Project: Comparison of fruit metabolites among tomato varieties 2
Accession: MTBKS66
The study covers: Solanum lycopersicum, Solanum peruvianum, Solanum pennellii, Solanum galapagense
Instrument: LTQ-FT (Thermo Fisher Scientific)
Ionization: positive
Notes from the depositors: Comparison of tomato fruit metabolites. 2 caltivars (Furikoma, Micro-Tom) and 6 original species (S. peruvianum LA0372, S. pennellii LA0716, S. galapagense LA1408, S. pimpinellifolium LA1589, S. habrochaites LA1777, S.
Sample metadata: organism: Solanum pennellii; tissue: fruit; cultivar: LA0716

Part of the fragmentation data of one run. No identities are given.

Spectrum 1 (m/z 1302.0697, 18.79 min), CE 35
{1285.604=373 1282.930=999 1281.081=428 1275.472=503 1274.411=419 1271.577=977 1264.114=594 1262.629=624 1261.570=967 1226.567=428}

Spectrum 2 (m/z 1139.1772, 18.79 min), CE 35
{1121.795=251 1121.148=85 1119.081=89 1112.636=37 1111.542=24 1108.766=64 1106.826=96 1081.572=999 1077.768=22 1010.506=144}

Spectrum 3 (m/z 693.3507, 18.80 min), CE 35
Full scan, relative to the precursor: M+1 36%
{676.401=165 675.276=101 622.273=107 531.291=826 513.409=146 472.219=246 455.327=245 310.157=48 293.203=999 222.259=376}

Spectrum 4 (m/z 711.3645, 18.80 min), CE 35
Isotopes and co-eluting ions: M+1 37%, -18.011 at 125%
{694.365=67 693.316=137 547.387=26 531.361=911 513.352=73 490.294=22 473.211=14 310.243=25 293.164=999 222.169=230}

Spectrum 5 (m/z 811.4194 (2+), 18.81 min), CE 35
{1222.561=77 1165.556=147 1164.497=60 793.625=69 788.505=207 736.942=999 723.070=162 681.006=111 680.238=383 666.535=72}

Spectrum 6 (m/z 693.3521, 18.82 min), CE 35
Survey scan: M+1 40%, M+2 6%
{676.365=158 675.354=80 622.365=57 531.287=963 513.313=159 472.323=257 455.341=259 293.221=999 222.146=376 221.149=70}

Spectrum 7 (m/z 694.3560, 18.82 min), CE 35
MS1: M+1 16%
{677.308=223 532.340=999 531.326=298 514.321=161 473.241=203 456.252=212 294.217=607 293.197=797 223.243=154 222.241=336}

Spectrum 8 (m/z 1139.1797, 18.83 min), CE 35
{1121.588=323 1112.843=112 1110.919=100 1104.606=22 1089.421=105 1081.606=999 1053.387=55 1010.717=21 641.278=24 587.560=22}

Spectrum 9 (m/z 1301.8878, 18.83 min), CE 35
{1278.286=100 1271.961=999 1263.334=321 1261.164=135 1259.729=91 1256.773=372 1255.020=284 1253.979=296 1234.965=136 1210.445=185}

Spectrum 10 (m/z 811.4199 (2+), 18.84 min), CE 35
{1165.527=178 1066.479=71 793.928=74 789.004=107 788.360=132 736.939=999 722.856=109 680.571=368 679.916=132 666.187=119}

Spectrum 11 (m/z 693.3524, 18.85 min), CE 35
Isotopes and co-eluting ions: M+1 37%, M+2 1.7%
{676.423=124 675.345=59 622.346=74 531.347=829 513.305=123 472.278=207 455.257=186 310.381=38 293.255=999 222.167=303}

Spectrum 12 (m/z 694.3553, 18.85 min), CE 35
{677.313=188 532.302=999 531.346=356 514.474=144 473.306=161 456.232=141 294.273=622 293.244=888 223.195=130 222.122=398}

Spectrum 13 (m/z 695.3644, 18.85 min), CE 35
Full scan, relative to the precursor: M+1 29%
{678.349=338 677.488=177 533.337=384 532.291=354 531.261=477 474.320=438 457.272=282 294.227=357 293.242=999 222.152=707}

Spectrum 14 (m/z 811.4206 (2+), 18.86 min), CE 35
{1222.566=62 1165.518=174 1164.635=76 1066.521=66 788.575=224 736.922=999 722.730=72 680.937=105 680.233=476 666.185=124}

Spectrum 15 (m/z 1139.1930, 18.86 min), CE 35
{1125.087=33 1122.772=25 1121.733=349 1120.900=71 1113.829=49 1112.822=57 1111.790=28 1081.567=999 1053.552=24 1010.634=62}

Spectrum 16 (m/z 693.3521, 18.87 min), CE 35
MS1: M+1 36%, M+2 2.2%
{676.394=101 675.504=69 622.247=51 531.266=896 513.371=167 472.317=146 455.220=147 310.260=42 293.212=999 222.234=318}

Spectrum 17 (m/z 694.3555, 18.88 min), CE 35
{677.396=132 532.352=999 531.355=348 514.414=130 473.229=153 456.270=142 294.264=607 293.179=823 223.244=150 222.065=444}

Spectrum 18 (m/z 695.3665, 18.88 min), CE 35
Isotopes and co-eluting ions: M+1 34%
{678.361=367 677.395=127 533.424=198 532.373=145 531.333=469 474.326=372 457.288=234 294.177=183 293.178=999 222.177=699}

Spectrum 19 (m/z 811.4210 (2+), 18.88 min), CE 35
{1165.466=181 1164.510=94 1066.479=76 794.050=83 788.512=202 737.526=237 736.822=999 723.039=165 680.363=586 666.231=155}

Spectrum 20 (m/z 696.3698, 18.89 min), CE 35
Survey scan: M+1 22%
{679.410=613 532.373=528 531.398=309 475.310=488 474.239=287 458.367=300 294.179=608 293.166=999 223.243=395 222.149=771}

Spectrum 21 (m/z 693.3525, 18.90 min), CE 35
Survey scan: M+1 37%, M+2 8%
{676.488=117 675.463=77 622.351=52 531.290=924 513.377=162 472.223=142 455.220=134 293.203=999 222.153=295 221.215=40}

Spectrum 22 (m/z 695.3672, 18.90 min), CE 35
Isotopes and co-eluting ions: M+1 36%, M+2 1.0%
{678.357=343 677.355=159 533.307=62 531.308=454 513.341=126 474.366=438 457.244=273 294.357=64 293.214=999 222.120=654}

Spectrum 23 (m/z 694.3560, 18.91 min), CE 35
{678.448=144 677.349=128 532.331=600 531.294=635 514.449=114 513.399=115 456.300=127 294.359=429 293.232=999 222.133=428}

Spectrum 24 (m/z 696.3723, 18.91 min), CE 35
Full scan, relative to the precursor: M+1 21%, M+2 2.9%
{679.423=602 678.579=397 532.311=641 475.313=584 474.252=249 458.235=377 294.309=679 293.234=999 223.227=434 222.129=973}

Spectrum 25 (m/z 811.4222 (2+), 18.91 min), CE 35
{1222.548=68 1165.608=139 1066.351=74 788.565=198 736.985=999 736.285=124 722.822=136 681.048=155 680.248=386 666.274=118}

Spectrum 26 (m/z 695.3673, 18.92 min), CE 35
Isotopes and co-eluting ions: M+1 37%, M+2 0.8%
{678.410=440 677.340=178 531.303=596 513.379=193 474.228=530 457.278=269 293.186=999 236.193=69 222.176=754 221.119=60}

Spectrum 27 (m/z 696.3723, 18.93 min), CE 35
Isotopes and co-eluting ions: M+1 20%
{679.411=725 678.298=317 532.434=563 475.339=464 474.258=338 458.241=278 294.286=653 293.158=999 223.135=411 222.165=925}

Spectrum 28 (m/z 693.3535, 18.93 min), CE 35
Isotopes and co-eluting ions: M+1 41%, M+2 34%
{676.370=87 675.405=49 622.375=56 531.380=908 513.304=173 472.212=106 455.196=134 293.231=999 222.146=348 221.065=45}

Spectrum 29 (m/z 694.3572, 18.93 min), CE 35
{678.327=320 677.413=173 532.345=248 531.297=446 513.287=145 474.251=307 457.475=143 294.252=178 293.145=999 222.147=646}

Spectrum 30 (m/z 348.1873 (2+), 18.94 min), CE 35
{532.295=273 531.330=999 474.296=107 310.404=36 266.793=181 266.125=844 257.545=232 222.214=117 165.112=161 123.032=466}

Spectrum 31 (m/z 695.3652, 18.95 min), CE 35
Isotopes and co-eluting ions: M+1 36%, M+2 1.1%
{678.448=397 677.371=158 531.333=517 513.309=143 474.267=605 457.354=291 293.307=999 236.203=64 222.195=699 221.187=80}

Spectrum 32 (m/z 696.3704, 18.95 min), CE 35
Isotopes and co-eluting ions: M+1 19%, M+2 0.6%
{679.396=762 678.556=317 532.364=599 475.353=430 474.388=288 458.362=330 294.351=761 293.245=999 223.189=321 222.087=968}

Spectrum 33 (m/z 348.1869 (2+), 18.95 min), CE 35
{532.359=270 531.321=976 474.263=81 266.291=999 258.297=69 257.497=170 222.202=117 165.041=223 124.221=31 123.083=478}

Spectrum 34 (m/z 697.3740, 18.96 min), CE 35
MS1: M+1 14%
{680.367=999 679.409=412 533.387=585 476.358=643 475.302=359 295.294=455 294.186=967 293.195=930 223.132=666 222.055=996}

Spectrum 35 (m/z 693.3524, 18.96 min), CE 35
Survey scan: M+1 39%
{676.359=114 675.559=51 622.367=178 531.386=927 513.211=180 472.419=91 455.177=115 293.258=999 222.154=283 221.084=39}

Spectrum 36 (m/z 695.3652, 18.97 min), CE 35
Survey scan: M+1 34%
{678.335=370 677.336=136 531.339=452 513.305=145 474.255=449 457.335=251 456.713=26 293.178=999 236.269=52 222.176=645}

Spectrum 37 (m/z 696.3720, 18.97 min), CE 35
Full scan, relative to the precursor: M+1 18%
{679.431=535 678.405=313 532.306=669 475.395=540 474.325=312 458.279=312 294.288=783 293.221=999 223.206=425 222.063=986}

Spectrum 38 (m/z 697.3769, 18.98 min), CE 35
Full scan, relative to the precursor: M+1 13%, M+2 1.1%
{680.323=852 679.352=500 533.397=517 532.425=549 476.303=547 475.335=511 294.192=999 293.140=825 223.146=711 222.180=926}

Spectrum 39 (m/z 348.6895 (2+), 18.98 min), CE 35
{533.399=51 532.383=289 531.351=856 474.227=88 267.315=56 266.324=999 257.657=284 222.158=100 165.074=190 123.103=534}

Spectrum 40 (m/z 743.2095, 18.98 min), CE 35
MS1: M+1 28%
{726.347=413 724.434=229 706.531=180 705.755=999 653.439=113 635.034=128 617.173=465 581.064=78 484.215=479}

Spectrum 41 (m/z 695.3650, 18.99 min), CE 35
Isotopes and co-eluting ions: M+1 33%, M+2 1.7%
{678.389=366 677.395=156 531.359=514 513.322=137 474.358=508 457.218=305 456.125=21 293.191=999 236.155=39 222.135=706}

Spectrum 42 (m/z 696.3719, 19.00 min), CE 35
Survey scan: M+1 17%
{679.347=649 678.334=334 532.285=612 475.302=459 474.290=232 458.232=321 294.261=684 293.245=922 223.144=401 222.086=999}

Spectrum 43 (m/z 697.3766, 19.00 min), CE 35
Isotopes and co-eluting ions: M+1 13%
{680.373=831 679.419=482 533.326=730 476.370=565 475.376=382 295.363=413 294.242=952 293.221=754 223.163=585 222.151=999}

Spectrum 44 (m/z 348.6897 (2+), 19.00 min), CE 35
{533.344=58 532.281=347 531.311=991 474.257=99 267.282=61 266.310=999 257.675=451 222.199=144 165.114=186 123.085=566}

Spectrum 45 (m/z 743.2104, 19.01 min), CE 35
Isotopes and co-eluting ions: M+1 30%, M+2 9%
{726.460=946 725.298=999 668.417=766 661.855=580 579.150=699 563.711=613 538.434=672 465.191=516 410.992=650 303.221=729}

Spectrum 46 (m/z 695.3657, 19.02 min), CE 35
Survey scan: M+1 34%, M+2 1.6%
{678.378=427 677.355=201 531.340=512 513.378=152 474.238=519 457.218=330 293.206=999 236.291=41 222.141=730 221.249=85}

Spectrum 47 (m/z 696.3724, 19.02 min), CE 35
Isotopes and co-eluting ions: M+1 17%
{679.308=603 678.333=301 532.385=739 475.341=643 474.257=289 458.292=363 294.285=829 293.238=999 223.241=430 222.257=913}

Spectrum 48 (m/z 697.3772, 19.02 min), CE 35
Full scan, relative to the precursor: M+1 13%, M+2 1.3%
{680.387=757 679.321=405 533.361=530 532.440=461 476.276=485 475.301=395 294.209=999 293.145=833 223.152=581 222.165=929}

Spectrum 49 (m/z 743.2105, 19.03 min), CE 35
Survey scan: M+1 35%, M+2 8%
{725.118=219 724.158=409 707.320=234 705.391=662 699.343=165 597.054=253 475.370=284 465.537=189 435.082=193 303.202=999}

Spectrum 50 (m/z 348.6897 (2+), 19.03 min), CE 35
{532.294=302 531.321=999 474.295=88 266.868=207 266.185=895 258.260=56 257.543=262 222.131=96 165.031=161 123.118=529}

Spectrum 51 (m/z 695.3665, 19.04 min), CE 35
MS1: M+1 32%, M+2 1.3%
{679.530=27 678.405=389 677.426=120 531.243=466 513.290=143 474.317=520 457.306=250 293.281=999 236.154=56 222.117=686}

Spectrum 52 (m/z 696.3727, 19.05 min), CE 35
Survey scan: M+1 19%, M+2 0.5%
{679.471=598 678.396=264 532.430=707 475.416=674 474.334=214 458.320=323 457.230=225 293.239=947 223.127=466 222.109=999}

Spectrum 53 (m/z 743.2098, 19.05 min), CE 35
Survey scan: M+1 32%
{726.230=193 724.429=300 666.137=417 597.203=553 475.052=312 473.402=344 435.064=378 399.168=247 345.082=410 303.190=999}

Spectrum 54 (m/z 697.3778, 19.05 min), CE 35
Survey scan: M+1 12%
{680.343=884 679.328=425 533.432=660 476.359=546 475.358=525 295.296=480 294.238=999 293.230=991 223.168=685 222.192=930}

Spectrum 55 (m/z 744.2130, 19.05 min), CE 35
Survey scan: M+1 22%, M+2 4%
{725.232=83 659.847=145 612.053=245 598.381=98 562.057=74 466.013=136 450.201=82 435.152=202 304.128=602 303.171=999}

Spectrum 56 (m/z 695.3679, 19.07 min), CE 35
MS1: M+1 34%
{678.481=480 677.558=138 531.353=611 514.344=36 513.318=176 474.226=549 457.291=399 294.144=34 293.290=999 222.080=971}

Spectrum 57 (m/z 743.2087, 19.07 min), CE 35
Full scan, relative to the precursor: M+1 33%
{725.249=89 700.040=123 611.141=219 597.215=225 596.127=89 579.171=129 539.426=103 464.890=362 435.234=89 303.201=999}

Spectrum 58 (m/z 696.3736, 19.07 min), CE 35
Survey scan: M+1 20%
{679.397=702 678.427=299 532.356=685 475.342=510 474.300=292 458.266=354 294.227=808 293.208=999 223.189=448 222.177=900}

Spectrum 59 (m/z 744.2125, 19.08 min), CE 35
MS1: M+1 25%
{726.383=826 725.473=999 685.573=467 679.736=782 675.558=325 647.892=798 607.250=317 580.511=537 531.424=367 522.278=846}

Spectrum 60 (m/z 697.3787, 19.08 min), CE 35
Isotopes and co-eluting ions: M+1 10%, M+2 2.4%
{680.363=999 533.364=591 476.301=522 475.324=391 459.332=355 295.227=354 294.223=922 293.243=786 223.135=487 222.129=744}

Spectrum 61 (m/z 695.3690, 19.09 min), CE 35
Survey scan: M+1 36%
{679.505=32 678.350=437 677.298=157 531.356=373 513.319=147 474.259=447 457.325=284 293.181=999 236.225=61 222.231=772}

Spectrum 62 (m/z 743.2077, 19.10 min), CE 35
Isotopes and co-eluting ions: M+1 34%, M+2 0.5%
{725.294=999 698.580=218 694.108=454 683.842=453 675.346=297 656.293=322 633.310=388 617.182=685 490.890=236 303.229=431}

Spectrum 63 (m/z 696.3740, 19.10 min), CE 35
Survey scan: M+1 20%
{679.371=690 678.311=270 532.348=559 531.350=316 475.263=493 458.337=311 294.189=690 293.189=999 223.138=426 222.135=792}

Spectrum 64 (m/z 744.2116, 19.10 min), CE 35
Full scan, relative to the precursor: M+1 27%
{612.075=233 610.986=137 598.132=182 597.112=90 466.107=194 465.185=156 436.056=124 435.103=175 304.169=629 303.062=999}

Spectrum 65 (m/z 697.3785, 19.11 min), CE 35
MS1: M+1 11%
{680.390=871 679.380=416 533.300=663 532.331=410 476.398=445 295.238=652 294.238=931 293.210=860 223.126=577 222.178=999}

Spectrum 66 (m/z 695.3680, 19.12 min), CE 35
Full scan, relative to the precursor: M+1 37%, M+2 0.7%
{678.351=479 677.300=166 531.297=540 513.385=133 474.279=443 457.297=279 293.201=999 236.161=31 222.129=693 221.169=94}

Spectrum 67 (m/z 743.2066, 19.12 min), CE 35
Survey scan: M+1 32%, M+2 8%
{725.104=201 724.235=142 655.734=117 610.949=234 596.986=250 579.270=81 465.053=128 435.051=229 345.134=114 303.113=999}

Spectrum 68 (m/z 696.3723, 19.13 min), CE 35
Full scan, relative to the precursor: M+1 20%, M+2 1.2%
{679.313=652 678.270=314 532.401=602 475.281=559 474.273=275 458.318=299 294.197=629 293.171=999 223.123=407 222.151=913}

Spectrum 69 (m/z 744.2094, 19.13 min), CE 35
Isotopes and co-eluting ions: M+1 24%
{734.964=559 726.355=999 725.390=944 717.763=478 703.917=466 686.485=472 682.677=506 436.060=470 304.166=626 303.278=775}

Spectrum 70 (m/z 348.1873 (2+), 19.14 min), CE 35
{532.352=244 531.350=950 474.260=72 293.141=27 266.279=999 258.209=41 257.569=223 222.180=132 165.036=168 123.048=450}

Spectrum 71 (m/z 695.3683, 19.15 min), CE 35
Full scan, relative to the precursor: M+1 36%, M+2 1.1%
{678.389=437 677.509=176 531.343=703 513.318=172 474.266=651 457.207=348 294.311=24 293.256=999 236.273=56 222.148=751}

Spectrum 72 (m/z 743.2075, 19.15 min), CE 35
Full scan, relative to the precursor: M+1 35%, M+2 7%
{725.196=61 724.322=28 611.098=137 610.468=41 597.208=98 477.152=23 464.940=175 448.955=56 435.132=66 303.138=999}

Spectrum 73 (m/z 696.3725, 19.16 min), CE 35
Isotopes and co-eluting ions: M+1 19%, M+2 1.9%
{679.399=745 678.404=311 532.269=745 475.308=557 474.329=259 458.302=317 294.180=676 293.165=999 223.200=353 222.163=863}

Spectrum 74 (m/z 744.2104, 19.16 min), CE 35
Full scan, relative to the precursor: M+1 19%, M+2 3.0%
{726.374=449 725.291=245 718.042=152 624.028=149 611.999=443 598.082=184 581.592=198 464.969=269 304.169=538 303.144=999}

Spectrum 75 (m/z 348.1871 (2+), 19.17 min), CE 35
{532.406=241 531.277=920 474.225=88 339.639=32 266.269=999 257.715=293 222.170=105 165.059=175 124.106=34 123.072=438}

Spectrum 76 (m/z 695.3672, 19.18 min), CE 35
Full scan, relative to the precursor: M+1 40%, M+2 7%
{678.463=359 677.482=145 531.339=468 513.326=159 475.450=20 474.287=462 457.146=227 293.164=999 236.148=60 222.150=599}

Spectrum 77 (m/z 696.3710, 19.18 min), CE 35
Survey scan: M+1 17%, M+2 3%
{679.318=779 678.343=274 532.388=675 475.452=548 474.416=332 458.297=382 294.233=641 293.192=999 223.167=481 222.181=946}

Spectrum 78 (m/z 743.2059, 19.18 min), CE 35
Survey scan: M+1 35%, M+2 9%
{725.314=77 724.426=81 693.588=47 666.341=28 610.954=158 597.014=150 464.983=178 448.905=31 435.037=69 303.040=999}

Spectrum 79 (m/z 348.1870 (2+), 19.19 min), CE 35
{532.358=302 531.273=999 474.292=66 310.304=29 266.241=989 257.692=365 222.148=133 165.024=187 163.093=45 123.055=532}

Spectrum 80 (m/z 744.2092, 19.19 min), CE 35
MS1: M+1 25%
{726.379=258 725.506=162 613.285=165 612.145=213 546.578=118 466.101=115 436.186=201 435.341=159 304.210=800 303.177=999}

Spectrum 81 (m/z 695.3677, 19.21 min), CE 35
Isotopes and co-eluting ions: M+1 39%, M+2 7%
{678.319=394 677.305=117 531.352=495 513.216=175 474.382=503 457.262=275 293.197=999 236.126=38 222.228=836 221.090=70}

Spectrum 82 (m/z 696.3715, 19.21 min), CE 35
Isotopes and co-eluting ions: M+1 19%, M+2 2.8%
{679.446=792 678.420=296 532.321=733 475.256=597 474.297=330 458.338=324 294.200=810 293.175=999 223.232=465 222.153=911}

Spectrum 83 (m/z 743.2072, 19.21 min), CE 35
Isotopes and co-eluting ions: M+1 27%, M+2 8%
{725.335=206 724.410=229 696.091=178 693.710=181 655.396=61 610.683=96 597.094=185 464.985=227 434.893=77 303.156=999}

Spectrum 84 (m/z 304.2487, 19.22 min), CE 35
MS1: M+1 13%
{286.266=999 268.238=23 250.255=14 242.279=16}

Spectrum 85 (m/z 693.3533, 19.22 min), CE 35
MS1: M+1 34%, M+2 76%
{676.490=279 675.429=135 531.394=999 529.387=223 511.334=98 472.349=107 293.176=500 291.272=203 222.261=210 220.227=199}

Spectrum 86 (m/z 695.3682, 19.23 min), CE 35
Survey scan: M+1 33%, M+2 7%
{678.337=308 677.387=151 532.394=35 531.380=471 513.347=124 474.263=459 457.280=238 456.500=32 293.208=999 222.102=690}

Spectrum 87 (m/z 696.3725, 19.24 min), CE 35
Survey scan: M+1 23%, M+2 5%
{679.506=650 678.621=334 532.346=529 475.398=514 474.335=233 458.240=275 294.246=669 293.221=999 223.221=353 222.138=806}

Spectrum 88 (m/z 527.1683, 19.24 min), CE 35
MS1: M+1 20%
{509.171=999 498.165=40 491.154=26 353.164=53 335.120=924 318.183=75 317.110=242 306.167=334 174.191=297 173.096=460}

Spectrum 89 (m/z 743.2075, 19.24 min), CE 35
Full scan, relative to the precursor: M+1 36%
{725.449=344 724.407=577 684.725=125 661.948=168 655.640=105 610.894=175 597.089=102 477.144=124 435.021=102 303.161=999}

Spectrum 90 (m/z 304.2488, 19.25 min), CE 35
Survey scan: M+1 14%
{286.311=999 268.231=27 250.202=12 242.268=14 224.275=48}

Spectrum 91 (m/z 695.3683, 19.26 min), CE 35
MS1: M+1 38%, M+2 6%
{678.340=389 677.365=187 532.326=110 531.262=490 513.307=117 474.297=448 457.197=267 293.191=999 222.153=721 221.247=114}

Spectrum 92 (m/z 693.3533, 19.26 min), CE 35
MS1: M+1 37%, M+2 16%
{676.362=240 675.391=82 531.361=999 529.308=187 511.224=79 474.260=78 293.171=599 291.219=151 222.168=191 220.131=200}

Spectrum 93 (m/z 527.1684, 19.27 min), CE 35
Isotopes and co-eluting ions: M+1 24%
{509.169=999 498.203=42 353.020=41 335.130=839 318.219=76 317.109=244 306.116=300 174.082=271 173.089=414 155.155=22}

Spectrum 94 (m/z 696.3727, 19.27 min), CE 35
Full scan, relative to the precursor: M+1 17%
{679.350=814 678.422=292 532.435=661 475.257=616 474.256=300 458.223=329 294.188=850 293.174=999 223.164=491 222.157=910}

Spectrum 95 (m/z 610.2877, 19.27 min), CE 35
{592.403=999 578.313=85 449.241=282 448.206=141 437.249=41 398.241=256 397.252=119 368.273=26 366.347=41 195.082=33}

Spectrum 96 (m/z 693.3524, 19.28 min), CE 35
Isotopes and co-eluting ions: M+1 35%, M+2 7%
{676.403=227 675.506=132 531.330=999 529.391=152 513.358=90 511.319=99 293.204=635 291.153=165 222.174=215 220.167=179}

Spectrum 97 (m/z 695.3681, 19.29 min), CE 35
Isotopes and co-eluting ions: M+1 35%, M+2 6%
{678.332=433 677.304=192 533.435=150 532.406=104 531.261=519 513.336=185 474.309=426 457.286=265 293.205=999 222.111=772}

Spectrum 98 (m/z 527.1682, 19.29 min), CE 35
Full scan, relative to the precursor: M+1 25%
{509.155=999 353.180=38 335.125=880 318.223=95 317.146=227 306.123=297 174.210=241 173.106=413 172.106=33 155.072=34}

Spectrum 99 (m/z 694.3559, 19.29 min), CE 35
{677.327=291 676.321=202 532.362=999 531.452=572 530.307=146 294.315=422 293.224=625 291.154=140 222.125=359 220.157=183}

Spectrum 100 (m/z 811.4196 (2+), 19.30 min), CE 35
{1165.594=155 1164.702=114 793.643=116 788.443=269 737.558=374 736.750=999 722.812=145 680.472=559 679.819=114 666.164=140}
